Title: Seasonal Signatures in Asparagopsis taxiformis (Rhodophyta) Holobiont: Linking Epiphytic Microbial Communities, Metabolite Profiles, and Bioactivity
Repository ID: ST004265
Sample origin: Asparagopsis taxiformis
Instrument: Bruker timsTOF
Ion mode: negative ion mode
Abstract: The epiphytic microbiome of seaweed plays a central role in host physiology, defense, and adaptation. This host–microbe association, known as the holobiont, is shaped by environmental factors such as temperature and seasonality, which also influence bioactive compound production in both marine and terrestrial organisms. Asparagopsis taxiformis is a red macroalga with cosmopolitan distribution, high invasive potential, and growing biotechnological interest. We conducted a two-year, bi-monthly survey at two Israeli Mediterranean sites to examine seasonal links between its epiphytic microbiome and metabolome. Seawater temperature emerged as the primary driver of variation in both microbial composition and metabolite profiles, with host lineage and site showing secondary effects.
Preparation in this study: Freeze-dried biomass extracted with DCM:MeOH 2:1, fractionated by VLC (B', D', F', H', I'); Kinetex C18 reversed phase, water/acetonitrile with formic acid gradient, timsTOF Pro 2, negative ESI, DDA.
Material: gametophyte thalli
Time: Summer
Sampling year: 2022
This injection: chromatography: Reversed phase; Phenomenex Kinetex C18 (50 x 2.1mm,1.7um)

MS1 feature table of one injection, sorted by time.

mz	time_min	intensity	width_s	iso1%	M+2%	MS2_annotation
334.7259	0.52	5.8e3	7	-	-
394.7210	0.52	5.4e3	7	-	-
208.8831	0.52	4.3e3	6	-	-
134.9856	0.55	1.6e5	9	5	35
178.9351	0.55	5.2e4	11	5	102
200.8382	0.55	3.9e4	18	-	-
198.8403	0.55	1.9e4	18	-	-
202.8362	0.55	1.8e4	18	-	-
276.7998	0.55	1.2e4	11	-	-
226.8337	0.55	9.2e3	30	-	-
520.5891	0.55	9.0e3	7	-	-
522.5872	0.55	8.7e3	7	-	-
156.8884	0.55	8.1e3	10	-	-
476.6392	0.55	6.2e3	7	-	-
154.8906	0.55	5.2e3	11	-	-
478.6368	0.55	4.7e3	7	-	-
518.5914	0.55	4.5e3	7	-	-
524.5849	0.55	4.4e3	7	-	-
276.8546	0.66	5.7e3	40	-	-
215.8491	0.76	6.1e3	19	-	-
168.9467	0.79	3.3e4	15	5	70
172.9410	0.79	3.8e3	15	-	-
214.8939	0.81	5.1e5	18	5	25
230.8489	0.81	5.6e3	26	-	-
212.8963	0.83	3.8e5	17	5	-
184.8833	0.83	1.2e4	33	-	-
228.8332	0.85	1.3e4	39	-	-
112.9857	0.85	9.5e3	54	-	-
182.8856	0.85	8.7e3	30	-	-
248.8241	0.85	3.6e3	27	-	-
230.8311	0.87	6.1e3	37	-	-
230.8718	0.89	5.4e3	44	-	-
258.8437	0.91	3.7e6	41	4	49
256.8457	0.91	1.8e6	41	4	-
118.9138	0.91	4.2e4	44	-	-
120.9117	0.93	4.4e4	46	-	-
121.0296	1.42	6.9e3	53	-	-
260.8828	1.63	7.5e3	53	-	-
306.8302	2.14	1.4e4	81	-	-
304.8322	2.16	1.4e4	81	-	-
204.8651	2.20	4.7e3	49	-	-
217.0033	2.50	5.1e3	215	-	-
141.0171	3.48	4.0e3	308	-	-
248.8148	3.50	3.7e4	84	-	-
250.8126	3.55	2.8e4	82	-	-
252.8100	3.58	6.2e3	80	-	-
246.8170	3.67	1.8e4	87	-	-
222.9152	4.22	4.0e3	287	-	-
290.7666	4.30	4.4e3	50	-	-
296.7604	4.41	3.6e3	54	-	-
294.7625	4.42	1.1e4	58	-	-
292.7646	4.44	1.2e4	52	-	-
284.7735	4.54	4.2e3	17	-	-
282.7759	4.56	5.1e3	14	-	-
179.0351	4.74	2.8e4	14	12	-
184.8230	4.76	5.1e3	86	-	-
248.9233	4.82	5.0e3	12	-	-
151.0402	4.84	1.2e4	12	-	-
246.9257	4.84	5.4e3	15	-	-
116.8932	4.86	4.3e3	22	-	-
160.8431	4.88	5.0e4	42	-	-
158.8451	4.88	2.5e4	42	-	-
328.7233	4.90	5.4e4	21	4	47
326.7253	4.90	4.4e4	21	4	-
162.8410	4.90	2.4e4	44	-	-
324.7275	4.90	1.3e4	22	-	-
332.7185	4.94	4.8e3	20	-	-
402.8340	5.08	4.2e3	8	-	-
124.9245	5.16	5.6e3	9	-	-
140.9380	5.18	9.3e3	9	-	-
138.9402	5.18	9.2e3	10	-	-
126.9223	5.18	5.3e3	10	-	-
335.0520	5.20	1.4e4	7	15	-
379.0416	5.20	9.3e3	9	-	-
373.9072	5.20	4.9e3	10	-	-
200.0568	5.20	4.4e3	10	-	-
376.6690	5.27	4.9e3	35	-	-
372.6731	5.29	2.9e4	34	-	-
239.0780	5.29	1.8e4	31	-	-
252.7520	5.29	3.9e3	10	-	-
374.6710	5.31	2.0e4	34	-	-
370.6750	5.34	2.0e4	33	-	-
368.6772	5.36	5.4e3	31	-	-
240.0790	5.36	3.7e3	31	-	-
261.0601	5.40	3.6e3	32	-	-
498.1263	5.42	4.3e3	9	-	-
418.1999	5.43	9.2e4	8	25	4
440.1821	5.43	7.7e3	7	27	-
500.1243	5.43	4.3e3	9	-	-
293.1762	5.50	1.0e5	6	19	-	C17H25O4-
236.1055	5.50	3.5e4	6	17	-
221.1546	5.50	2.2e4	6	13	-
315.1579	5.50	7.4e3	7	-	-
220.1470	5.50	7.0e3	7	-	-
257.9426	5.58	3.0e4	7	10	-
326.8341	5.63	9.1e3	7	-	-
328.8316	5.63	4.5e3	7	-	-
324.8358	5.65	4.4e3	7	-	-
500.6396	5.70	9.1e3	6	-	-
418.7152	5.70	8.4e3	6	-	-
498.6419	5.70	8.0e3	6	-	-
252.0883	5.70	6.8e3	11	-	-
416.7170	5.70	5.8e3	6	-	-
420.7128	5.70	5.4e3	6	-	-
464.7206	5.70	4.5e3	6	-	-
496.6432	5.70	4.1e3	6	-	-
478.7366	5.70	4.0e3	6	-	-
502.6377	5.70	3.7e3	6	-	-
100.9858	5.73	3.6e3	156	-	-
320.9634	5.75	5.4e3	6	-	-
271.9393	5.77	3.7e3	6	-	-
170.9453	5.82	4.0e3	5	-	-
383.8396	5.84	6.9e3	7	-	-
440.8611	5.85	4.7e3	67	-	-
446.8600	5.87	6.4e3	7	-	-
400.8685	5.93	9.5e3	107	-	-
276.9374	5.95	4.5e4	7	10	-
290.9528	5.95	2.5e4	7	11	-
316.8049	5.95	1.2e4	9	-	-
318.8028	5.95	8.5e3	10	-	-
303.8442	5.98	6.8e3	9	-	-
314.8069	5.98	5.7e3	10	-	-
167.1077	5.98	4.4e3	8	-	-
301.8465	5.98	3.6e3	9	-	-
442.6785	6.00	2.0e4	8	-	-
228.9322	6.00	1.4e4	180	-	-
444.6766	6.00	1.4e4	8	-	-
440.6805	6.00	1.3e4	8	-	-
456.6938	6.00	5.2e3	7	-	-
454.6963	6.00	4.0e3	7	-	-
458.6927	6.00	3.6e3	7	-	-
280.8283	6.02	8.9e3	10	-	-
536.6207	6.02	5.0e3	9	-	-
538.6186	6.02	4.7e3	9	-	-
360.7545	6.04	2.4e5	9	6	100
358.7565	6.04	7.8e4	9	7	-
364.7504	6.04	7.0e4	9	7	-
200.9197	6.04	2.4e4	6	-	-
202.9175	6.04	2.4e4	6	-	-
124.9245	6.04	8.1e3	8	-	-
126.9223	6.04	7.9e3	9	-	-
312.9147	6.04	5.4e3	171	-	-
282.8264	6.04	4.3e3	10	-	-
278.8302	6.04	4.1e3	10	-	-
188.9396	6.07	2.3e4	210	-	-
195.1391	6.07	1.4e4	7	12	-
334.8968	6.07	1.2e4	111	-	-
516.6580	6.07	7.4e3	6	-	-
514.6598	6.07	4.9e3	7	-	-
518.6559	6.07	4.8e3	7	-	-
239.1291	6.07	4.6e3	7	-	-
476.8705	6.09	8.6e3	7	-	-
171.1391	6.09	4.2e3	7	-	-
294.9043	6.10	1.1e4	168	-	-
204.9135	6.10	3.7e3	165	-	-
209.1549	6.12	3.7e3	8	-	-
206.9502	6.14	9.3e3	192	-	-
122.9677	6.14	8.5e3	190	-	-
206.1551	6.22	5.7e3	7	-	-
153.1286	6.29	2.8e4	6	12	-
235.1217	6.29	2.4e4	5	13	-
197.1186	6.29	1.8e4	6	-	-
221.1550	6.29	1.4e4	7	-	-
179.1080	6.29	6.9e3	6	-	-
292.1925	6.29	6.9e3	7	-	-
223.0288	6.34	3.9e3	7	-	-
498.6240	6.38	6.2e3	8	-	-
496.6258	6.38	6.0e3	6	-	-
578.5503	6.38	5.7e3	6	-	-
576.5526	6.38	4.6e3	7	-	-
580.5486	6.38	3.9e3	8	-	-
280.8285	6.42	7.9e4	6	7	51
278.8304	6.42	4.0e4	6	7	-
440.6632	6.42	3.7e4	6	8	69
438.6653	6.42	2.7e4	6	-	-
360.7377	6.42	9.8e3	6	-	-
358.7392	6.42	8.6e3	7	-	-
522.5878	6.42	8.5e3	6	-	-
520.5898	6.42	7.6e3	6	-	-
436.6671	6.42	6.7e3	6	-	-
332.7420	6.42	6.5e3	7	-	-
330.7440	6.42	6.1e3	7	-	-
444.6593	6.42	6.0e3	6	-	-
518.5916	6.42	3.8e3	6	-	-
524.5855	6.42	3.6e3	6	-	-
236.8785	6.44	9.4e3	8	-	-
234.8809	6.44	6.6e3	8	-	-
546.8761	6.44	5.5e3	7	-	-
396.7132	6.46	7.7e3	9	-	-
394.7156	6.46	7.6e3	7	-	-
398.7113	6.46	3.6e3	8	-	-
343.9334	6.46	3.5e3	6	-	-
277.1846	6.50	7.2e3	17	-	-
372.7543	6.50	3.5e3	5	-	-
416.8487	6.55	1.2e4	6	-	-
124.9245	6.59	4.5e4	7	-	-
138.9403	6.59	3.5e4	7	-	-
140.9381	6.59	3.4e4	7	-	-
446.7098	6.59	1.4e4	7	-	-
432.6943	6.59	1.3e4	7	-	-
386.6886	6.59	1.2e4	7	-	-
448.7079	6.59	9.5e3	7	-	-
430.6968	6.59	9.4e3	7	-	-
444.7120	6.59	9.4e3	7	-	-
384.6908	6.59	8.7e3	7	-	-
388.6869	6.59	8.6e3	7	-	-
434.6922	6.59	8.5e3	7	-	-
126.9223	6.62	4.0e4	7	-	-
465.0924	6.62	4.9e3	11	-	-
513.0785	6.62	4.1e3	12	-	-
445.1870	6.65	4.9e4	7	28	-
265.1086	6.65	9.8e3	8	-	-
771.3392	6.65	7.7e3	7	-	-
425.1585	6.65	6.5e3	7	-	-
145.0510	6.65	5.8e3	8	-	-
371.0730	6.65	4.2e3	7	-	-
468.6129	6.65	4.1e3	9	-	-
466.6148	6.65	4.0e3	8	-	-
431.1716	6.65	3.7e3	7	-	-
265.1483	6.67	1.5e4	7	-	-
112.9857	6.67	1.0e4	12	-	-
540.5713	6.67	7.6e3	7	-	-
542.5689	6.67	7.5e3	7	-	-
297.1536	6.67	3.7e3	9	-	-
238.7540	6.70	1.1e5	8	-	-
240.7520	6.70	1.1e5	8	-	-
586.5190	6.70	7.5e4	6	-	-
584.5210	6.70	5.7e4	6	-	-
588.5169	6.70	5.6e4	6	-	-
236.7559	6.70	3.8e4	8	-	-
424.6679	6.70	3.7e4	6	-	-
242.7498	6.70	3.5e4	8	-	-
160.8432	6.70	2.9e4	8	-	-
422.6703	6.70	2.6e4	6	-	-
426.6662	6.70	2.5e4	6	-	-
582.5230	6.70	2.4e4	6	-	-
590.5149	6.70	2.1e4	6	-	-
344.7595	6.70	1.8e4	6	-	-
346.7578	6.70	1.7e4	6	-	-
158.8452	6.70	1.5e4	8	-	-
162.8411	6.70	1.4e4	8	-	-
442.6787	6.70	9.4e3	8	-	-
420.6722	6.70	6.1e3	8	-	-
504.5946	6.70	6.0e3	8	-	-
440.6804	6.70	5.9e3	8	-	-
342.7616	6.70	5.9e3	6	-	-
428.6638	6.70	5.7e3	6	-	-
348.7558	6.70	5.6e3	8	-	-
444.6771	6.70	5.5e3	8	-	-
506.5923	6.70	5.4e3	8	-	-
291.2004	6.75	6.9e3	13	-	-
512.6840	6.78	7.8e3	6	-	-
297.1713	6.78	5.8e3	6	-	-
510.6859	6.78	4.7e3	6	-	-
514.6821	6.78	4.4e3	5	-	-
558.6728	6.80	5.9e3	6	-	-
560.6702	6.80	5.7e3	6	-	-
211.1341	6.83	8.6e4	6	14	-	C12H19O3-
167.1441	6.83	2.4e4	6	13	-
154.0637	6.83	1.5e4	5	-	-
286.7403	6.83	6.2e3	11	-	-
258.8438	6.83	6.2e3	7	-	-
288.7383	6.83	3.7e3	12	-	-
594.9644	6.85	5.2e3	5	-	-
452.6629	6.87	4.4e4	6	8	64
450.6650	6.87	2.9e4	6	7	-
456.6591	6.87	7.8e3	6	-	-
448.6670	6.87	7.1e3	7	-	-
532.5892	6.87	6.1e3	5	-	-
534.5869	6.87	4.9e3	6	-	-
311.1690	6.89	1.2e4	11	19	-
309.1742	6.94	4.3e3	6	-	-
288.1606	6.96	5.2e3	7	-	-
618.6951	6.96	5.0e3	6	-	-
586.5015	6.96	4.5e3	5	-	-
240.7517	6.98	4.9e4	6	-	-
238.7537	6.98	4.8e4	6	-	-
236.7557	6.98	1.6e4	6	-	-
242.7495	6.98	1.5e4	7	-	-
504.5764	6.98	1.1e4	6	-	-
502.5783	6.98	1.1e4	7	-	-
424.6678	6.98	6.9e3	7	-	-
506.5745	6.98	6.1e3	6	-	-
584.5026	6.98	5.9e3	6	-	-
500.5804	6.98	5.8e3	6	-	-
582.5049	6.98	4.6e3	5	-	-
426.6657	6.98	4.5e3	8	-	-
330.7437	6.98	3.6e3	7	-	-
387.8651	7.00	1.2e4	6	-	-
385.8672	7.00	5.8e3	6	-	-
305.2161	7.00	4.8e3	10	-	-
549.7160	7.00	4.7e3	6	-	-
424.7365	7.02	9.1e3	7	-	-
422.7389	7.02	8.9e3	7	-	-
389.8633	7.02	5.4e3	6	-	-
547.7177	7.02	3.5e3	5	-	-
199.1704	7.06	7.7e3	7	-	-
200.8380	7.07	4.7e3	7	-	-
470.7249	7.13	1.5e4	7	-	-
325.1845	7.15	1.4e4	11	21	-
293.1784	7.20	7.6e3	7	-	-
197.0974	7.25	4.1e3	5	-	-
339.1821	7.32	4.6e3	5	-	-
295.1917	7.32	4.4e3	4	-	-
200.8381	7.35	7.6e3	7	-	-
198.8403	7.35	4.8e3	7	-	-
202.8360	7.35	3.5e3	6	-	-
339.2005	7.39	1.1e4	10	28	-
355.2133	7.41	4.7e3	6	-	-
225.1863	7.43	5.9e3	5	-	-
325.2026	7.48	4.3e4	5	22	-	C18H29O5-
337.2057	7.50	3.5e3	4	-	-
605.7424	7.53	4.1e3	6	-	-
213.1863	7.53	3.7e3	13	-	-
280.8284	7.57	6.8e3	9	-	-
454.8689	7.57	5.4e3	6	-	-
456.8665	7.59	9.0e3	6	-	-
458.8639	7.59	4.3e3	5	-	-
470.7566	7.60	6.1e3	5	-	-
473.2828	7.62	1.3e4	5	31	-
263.1660	7.81	3.6e3	4	-	-
233.1549	7.87	7.6e3	5	-	-
322.9943	7.87	4.2e3	5	-	-
239.2019	7.90	1.1e4	7	16	-
255.2331	8.02	5.9e4	11	17	2
227.2017	8.04	1.4e5	7	17	-
536.7745	8.04	9.5e3	7	-	-
534.7771	8.04	8.6e3	7	-	-
367.2125	8.04	4.6e3	6	-	-
532.7796	8.04	3.8e3	7	-	-
489.2850	8.09	5.1e3	6	-	-
286.7399	8.11	3.7e3	28	-	-
250.1449	8.13	8.1e3	4	-	-
353.2336	8.13	4.7e3	7	-	-
372.8233	8.23	5.7e3	7	-	-
230.8113	8.23	4.8e3	136	-	-
770.8876	8.25	3.6e3	11	-	-
205.1598	8.29	2.0e5	7	16	-
301.1602	8.31	1.1e4	6	-	-
384.8903	8.31	4.0e3	6	-	-
253.2175	8.35	1.7e5	6	18	-
228.8133	8.35	4.6e3	136	-	-
485.0742	8.41	5.0e3	6	-	-
281.2489	8.45	1.2e4	13	21	-
276.7996	8.45	6.9e3	130	-	-
121.0297	8.46	4.5e3	7	-	-
241.2176	8.50	1.2e5	6	17	-
800.8963	8.50	4.0e3	19	-	-
764.9228	8.50	3.8e3	19	-	-
434.9806	8.52	3.9e3	5	-	-
353.3064	8.56	2.2e4	7	25	-
538.8118	8.58	7.7e3	5	-	-
536.8151	8.58	7.6e3	5	-	-
540.8086	8.58	5.8e3	5	-	-
574.7887	8.58	3.7e3	5	-	-
184.8637	8.60	4.4e3	91	-	-
121.0294	8.64	5.4e3	7	-	-
270.8125	8.64	3.5e3	63	-	-
484.3059	8.68	7.1e3	6	-	-
279.2331	8.71	2.5e4	7	18	-
708.9396	8.74	4.7e3	21	-	-
305.1976	8.76	4.4e4	39	24	8
412.3432	8.78	1.2e4	5	-	-
352.3220	8.78	1.1e4	5	-	-
672.9629	8.78	3.6e3	21	-	-
267.2331	8.80	2.8e4	11	20	-
351.2906	8.80	9.7e3	7	-	-
534.3021	8.80	5.7e3	6	-	-
350.3068	8.85	4.3e3	16	-	-
428.3382	8.85	4.0e3	8	-	-
756.9262	8.87	5.7e3	20	25	49
754.9251	8.87	4.0e3	19	-	-
718.9507	8.87	3.8e3	16	-	-
427.0565	8.90	4.0e3	7	-	-
794.9318	8.92	4.6e3	18	33	62
720.9522	8.94	4.9e3	22	-	-
255.2333	8.99	1.0e6	6	16	2
585.5291	8.99	1.2e4	7	37	-
323.2213	8.99	5.6e3	7	-	-
732.9488	9.04	5.6e3	18	25	-
284.2599	9.07	1.8e4	30	21	-
798.8827	9.07	8.2e3	18	27	81
672.2933	9.07	7.7e3	19	35	-
461.3637	9.07	7.5e3	9	30	-
766.9135	9.07	5.8e3	15	30	77
834.8540	9.07	4.5e3	23	-	-
802.8847	9.07	3.8e3	19	30	63
764.9137	9.07	3.6e3	21	-	-
690.2836	9.10	6.1e4	30	29	-
676.2691	9.10	1.7e4	32	32	-
658.2775	9.10	1.0e4	18	29	-
244.7876	9.10	6.4e3	98	-	-
423.0274	9.10	4.8e3	30	-	-
836.8554	9.10	3.8e3	25	-	-
730.9507	9.10	3.8e3	21	-	-
605.4788	9.12	1.5e4	58	-	-
124.9244	9.15	1.8e4	78	-	-
878.8046	9.15	3.7e3	26	-	-
778.9370	9.18	2.0e4	16	22	32
814.9125	9.18	9.7e3	18	30	64
